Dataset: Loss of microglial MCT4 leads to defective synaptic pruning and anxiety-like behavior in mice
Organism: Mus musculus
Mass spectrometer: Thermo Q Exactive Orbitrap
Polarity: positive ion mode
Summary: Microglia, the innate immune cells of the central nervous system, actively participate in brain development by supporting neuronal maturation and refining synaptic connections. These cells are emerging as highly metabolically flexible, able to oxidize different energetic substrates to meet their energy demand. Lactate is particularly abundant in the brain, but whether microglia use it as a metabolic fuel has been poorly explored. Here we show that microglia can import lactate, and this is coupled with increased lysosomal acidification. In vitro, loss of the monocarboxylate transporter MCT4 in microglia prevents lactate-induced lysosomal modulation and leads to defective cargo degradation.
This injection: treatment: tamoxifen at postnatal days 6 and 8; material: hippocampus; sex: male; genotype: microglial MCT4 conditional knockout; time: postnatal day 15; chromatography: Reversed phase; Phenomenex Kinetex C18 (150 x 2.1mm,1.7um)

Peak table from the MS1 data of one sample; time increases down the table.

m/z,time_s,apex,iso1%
124.059,243,7.7e4,-
221.017,243,6.5e4,-
196.994,243,5.9e4,-
213.045,243,5.1e4,-
142.991,243,5.0e4,-
169.017,243,4.8e4,-
154.005,243,4.0e4,-
122.552,244,6.6e4,-
143.071,244,4.4e4,-
169.002,244,4.2e4,-
102.030,244,2.9e5,-
201.976,244,5.5e4,-
134.045,244,5.4e4,-
116.976,244,4.4e4,-
172.996,244,9.0e4,-
200.985,244,3.8e4,-
82.022,245,2.4e5,-
138.495,245,2.2e5,-
147.971,245,2.0e5,-
182.977,245,1.1e5,-
237.955,245,6.2e4,-
110.017,246,3.5e5,-
111.537,246,1.0e5,-
140.011,246,2.5e5,-
189.980,246,1.9e5,-
182.979,246,7.6e4,-
167.005,246,7.1e4,-
124.041,246,6.7e4,-
301.951,246,6.6e4,-
172.153,246,5.1e4,-
131.011,246,4.5e4,-
83.039,246,4.3e4,-
236.957,246,4.3e4,-
68.993,246,4.4e5,-
90.507,246,3.6e5,-
88.509,246,3.3e5,-
190.993,246,1.9e5,-
125.096,246,6.0e4,-
99.081,246,5.7e4,-
112.987,246,5.3e4,-
129.959,246,4.9e4,-
199.977,246,4.5e4,-
127.023,246,4.4e4,-
162.998,247,2.3e5,-
213.436,247,4.7e4,-
85.067,247,4.5e4,-
109.990,247,1.1e5,-
125.530,247,8.0e4,-
221.994,247,5.1e4,-
143.959,247,4.7e4,-
170.981,248,1.6e5,-
130.509,248,1.4e5,-
277.965,248,5.0e5,-
68.993,248,4.2e5,-
225.987,248,1.5e5,-
113.517,248,1.4e5,-
105.954,248,7.2e4,-
279.954,248,7.1e4,-
245.993,248,6.9e4,-
214.988,248,6.9e4,-
246.935,248,5.5e4,-
258.886,248,5.1e4,-
142.987,248,4.7e4,-
304.892,248,5.6e5,-
299.913,248,2.7e5,-
217.999,248,2.5e5,-
168.484,248,1.9e5,-
184.961,248,1.7e5,-
112.520,248,1.6e5,-
170.469,248,1.5e5,-
242.983,248,7.6e4,-
260.010,248,7.4e4,-
302.896,248,7.4e4,-
258.983,248,7.3e4,-
404.816,248,7.1e4,-
294.863,248,6.3e4,-
211.004,248,6.0e4,-
173.079,248,4.8e4,-
184.990,248,4.7e4,-
329.946,248,4.1e4,-
197.993,248,5.2e5,-
288.919,248,3.0e5,-
193.974,248,2.9e5,-
127.967,248,2.8e5,-
303.884,248,2.7e5,-
126.956,248,2.2e5,-
303.058,248,1.4e5,-
316.914,248,1.3e5,-
215.983,248,1.3e5,-
182.977,248,1.2e5,-
132.035,248,1.1e5,-
191.978,248,8.3e4,-
129.952,248,7.6e4,-
167.006,248,7.5e4,-
251.959,248,7.2e4,-
274.901,248,6.1e4,-
139.013,248,6.0e4,-
183.982,248,5.7e4,-
366.897,248,5.7e4,-
169.009,248,5.7e4,-
